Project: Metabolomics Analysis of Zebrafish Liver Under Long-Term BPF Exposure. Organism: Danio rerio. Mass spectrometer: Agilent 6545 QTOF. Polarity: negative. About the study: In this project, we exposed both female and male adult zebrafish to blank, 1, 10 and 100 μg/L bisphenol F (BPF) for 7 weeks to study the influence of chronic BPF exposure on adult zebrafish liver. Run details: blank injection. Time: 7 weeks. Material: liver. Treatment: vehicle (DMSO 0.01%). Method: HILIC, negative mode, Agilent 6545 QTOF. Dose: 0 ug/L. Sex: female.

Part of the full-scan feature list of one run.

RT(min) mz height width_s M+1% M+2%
1.37 172.959 3.0e3 18 - -
1.37 184.062 5.2e2 8 - -
1.38 154.948 6.0e2 25 - -
1.38 208.935 4.8e2 21 - -
1.42 783.241 5.5e2 13 47 -
1.48 125.900 7.0e2 25 - -
1.50 123.903 8.8e2 30 - -
1.50 105.937 7.3e2 31 - -
1.50 562.872 4.3e2 20 - -
1.52 426.838 7.4e2 20 - -
1.53 560.874 1.0e3 21 - -
1.57 485.134 5.1e2 23 - -
1.62 499.149 4.5e2 22 - -
1.63 337.906 7.0e3 29 4 36
1.65 135.972 7.1e2 19 - -
1.65 428.836 6.4e2 21 - -
1.66 336.899 7.6e2 24 - -
1.66 194.906 5.8e2 14 - -
1.68 820.568 2.1e3 11 42 -
1.68 311.168 1.8e3 20 19 -
1.68 258.921 1.4e3 10 - -
1.68 203.869 1.1e3 12 - -
1.68 339.200 8.3e2 28 - -
1.68 265.148 4.6e2 15 - -
1.68 840.536 4.3e2 9 - -
1.70 866.552 3.8e3 11 50 23
1.70 325.184 1.5e3 31 - -
1.70 205.867 7.9e2 13 - -
1.70 297.153 7.3e2 19 - -
1.70 100.986 7.1e2 12 - -
1.70 213.056 6.2e2 8 - -
1.70 762.505 5.5e2 12 59 -
1.70 894.581 5.0e2 14 50 -
1.70 883.530 4.7e2 12 - -
1.71 166.055 7.7e3 12 7 4
1.71 114.937 6.6e3 13 - -
1.71 293.176 6.6e2 19 - -
1.71 818.552 5.9e2 12 - -
1.71 790.535 5.8e2 12 63 -
1.73 261.007 1.2e3 8 - -
1.73 198.954 8.4e2 12 - -
1.75 116.935 2.9e3 13 - -
1.76 238.108 7.2e2 15 - -
1.76 256.086 5.0e2 10 - -
1.76 239.140 4.6e2 15 - -
1.78 742.384 2.2e3 8 37 16
1.78 112.986 1.3e3 13 - -
1.78 827.245 6.2e2 8 - -
1.80 531.300 3.4e5 7 22 4
1.80 248.973 9.0e4 17 1 -
1.80 553.279 9.5e2 8 - -
1.81 242.048 9.0e3 4 11 -
1.81 498.287 2.4e3 6 26 -
1.81 529.281 2.3e3 6 27 -
1.81 182.989 8.6e2 17 - -
1.83 556.325 7.8e4 3 16 -
1.83 228.034 1.6e4 4 - -
1.83 582.338 6.4e3 4 22 -
1.83 480.308 6.0e3 3 - -
1.83 237.124 4.8e3 4 - -
1.83 540.328 4.7e3 4 - -
1.83 584.353 4.1e3 4 - -
1.83 517.282 2.6e3 4 - -
1.83 238.076 2.5e3 4 - -
1.83 115.041 1.5e3 4 - -
1.83 87.009 8.1e2 4 - -
1.83 241.072 5.6e2 4 - -
1.85 121.042 1.6e4 3 - -
1.85 547.294 8.3e3 4 25 -
1.85 452.277 7.4e3 4 - -
1.85 597.303 3.6e3 3 - -
1.85 619.287 3.0e3 4 - -
1.85 129.020 3.0e3 4 - -
1.85 409.234 2.2e3 4 - -
1.85 101.062 1.6e3 5 - -
1.85 115.077 1.3e3 7 - -
1.85 264.091 1.2e3 5 - -
1.85 99.010 9.5e2 5 - -
1.86 514.286 9.6e4 4 20 4
1.86 91.023 8.0e3 130 - -
1.86 236.060 1.8e3 5 - -
1.86 246.009 9.1e2 4 - -
1.88 192.035 9.9e2 4 - -
1.88 134.048 9.4e2 5 - -
1.88 215.052 4.8e2 9 - -
1.90 224.061 1.2e3 5 - -
1.91 275.595 6.7e3 6 26 -
1.91 117.057 9.9e2 7 - -
1.91 121.031 8.8e2 8 - -
1.91 276.594 7.6e2 6 - -
1.93 362.577 1.2e3 5 32 -
1.93 210.008 6.8e2 5 - -
1.93 190.055 5.9e2 6 - -
1.93 273.035 5.9e2 4 - -
1.93 123.903 5.1e2 169 - -
1.95 556.367 2.2e3 7 38 -
1.95 730.333 7.5e2 7 44 -
1.98 133.992 2.1e3 7 - -
1.98 250.076 4.7e2 8 - -
2.00 212.004 7.2e2 9 - -
2.00 281.061 5.4e2 5 - -
2.01 280.086 2.1e3 11 - -
2.05 498.326 3.4e3 10 30 10
2.06 672.290 1.3e3 9 43 -
2.06 188.036 7.6e2 9 - -
2.08 465.322 2.0e3 13 36 -
2.08 237.092 5.8e2 24 - -
2.08 639.287 5.6e2 11 - -
2.13 177.023 9.3e2 11 - -
2.15 105.039 4.7e2 9 - -
2.16 234.081 1.1e4 11 10 4
2.16 145.015 2.9e3 10 - -
2.16 408.046 2.4e3 13 26 20
2.20 87.046 6.3e2 179 - -
2.20 445.190 5.5e2 11 - -
2.21 76.971 1.2e3 150 - -
2.21 318.532 4.5e2 10 - -
2.23 297.154 5.9e2 105 - -
2.25 110.977 1.6e3 9 - -
2.25 111.021 1.3e3 7 - -
2.25 407.281 6.8e2 15 - -
2.26 231.550 2.3e3 13 24 -
2.28 82.955 1.1e3 14 - -
2.28 105.971 5.6e2 27 - -
2.31 267.045 1.4e3 8 - -
2.33 172.959 3.3e3 50 - -
2.33 85.030 5.3e2 24 - -
2.34 210.045 1.6e3 10 - -
2.34 232.926 5.8e2 50 - -
2.38 185.010 1.5e3 11 - -
2.38 154.948 6.1e2 50 - -
2.39 224.543 1.3e3 15 - -
2.41 539.250 7.3e2 14 - -
2.41 258.922 6.1e2 125 - -
2.43 103.041 2.2e3 12 - -
2.46 208.935 8.0e2 48 - -
2.46 396.865 4.6e2 33 - -
2.46 335.902 4.4e2 108 - -
2.48 336.899 1.9e3 50 - -
2.48 87.010 6.8e2 13 - -
2.51 188.987 1.7e3 10 - -
2.54 537.233 4.4e2 10 - -
2.56 236.060 6.7e2 16 - -
2.56 414.876 6.0e2 26 - -
2.56 474.842 4.7e2 26 - -
2.63 126.905 6.0e2 7 - -
2.64 195.034 1.2e3 12 - -
2.66 258.045 5.0e2 11 - -
2.68 189.005 7.2e2 10 - -
2.71 235.954 1.4e3 10 - -
2.78 101.025 6.0e2 16 - -
2.83 134.048 3.8e3 12 - -
2.83 220.066 5.0e2 22 - -
2.83 266.090 4.4e2 11 - -
2.86 448.041 6.5e2 11 - -
2.86 531.067 4.9e2 13 - -
2.86 187.026 4.8e2 13 - -
2.88 357.102 4.6e3 13 18 -
2.91 188.057 4.5e2 13 - -
2.94 91.041 1.0e3 12 - -
2.96 221.031 3.3e3 14 12 -
2.96 149.047 4.7e2 15 - -
2.97 117.021 2.0e3 16 - -
2.97 394.996 7.9e2 15 - -
2.99 263.024 5.4e3 13 9 -
2.99 89.026 1.6e3 16 - -
2.99 144.031 4.7e2 13 - -
3.04 166.019 6.9e3 13 6 6
3.04 208.935 5.8e2 53 - -
3.04 74.991 5.5e2 131 - -
3.07 217.120 7.1e2 23 - -
3.12 259.130 4.3e2 13 - -
3.14 343.086 1.5e3 17 - -
3.19 111.021 1.8e3 12 - -
3.24 210.045 1.0e4 15 7 5
3.24 384.010 5.5e2 16 - -
3.27 196.030 6.5e3 15 11 5
3.31 180.042 4.7e2 13 - -
3.34 305.009 1.7e3 14 - -
3.34 103.041 8.1e2 19 - -
3.39 96.979 7.7e2 147 - -
3.41 135.032 5.6e2 9 - -
3.42 400.055 7.0e2 17 - -
3.44 89.026 1.1e4 16 - -
3.46 392.069 1.9e3 17 - -
3.47 218.104 7.7e3 16 11 -
3.51 250.077 8.7e2 17 - -
3.51 389.091 7.8e2 19 - -
3.52 410.131 4.5e2 18 - -
3.54 351.006 1.0e3 18 - -
3.57 194.907 1.5e3 81 - -
3.57 127.005 1.1e3 19 - -
3.59 145.015 2.2e3 19 - -
3.62 169.019 8.6e3 16 5 5
3.62 177.041 3.3e3 19 - -
3.62 73.030 1.1e3 21 - -
3.62 281.015 6.2e2 17 - -
3.64 160.063 1.6e3 19 - -
3.69 369.068 1.3e3 21 - -
3.72 325.968 5.8e2 19 - -
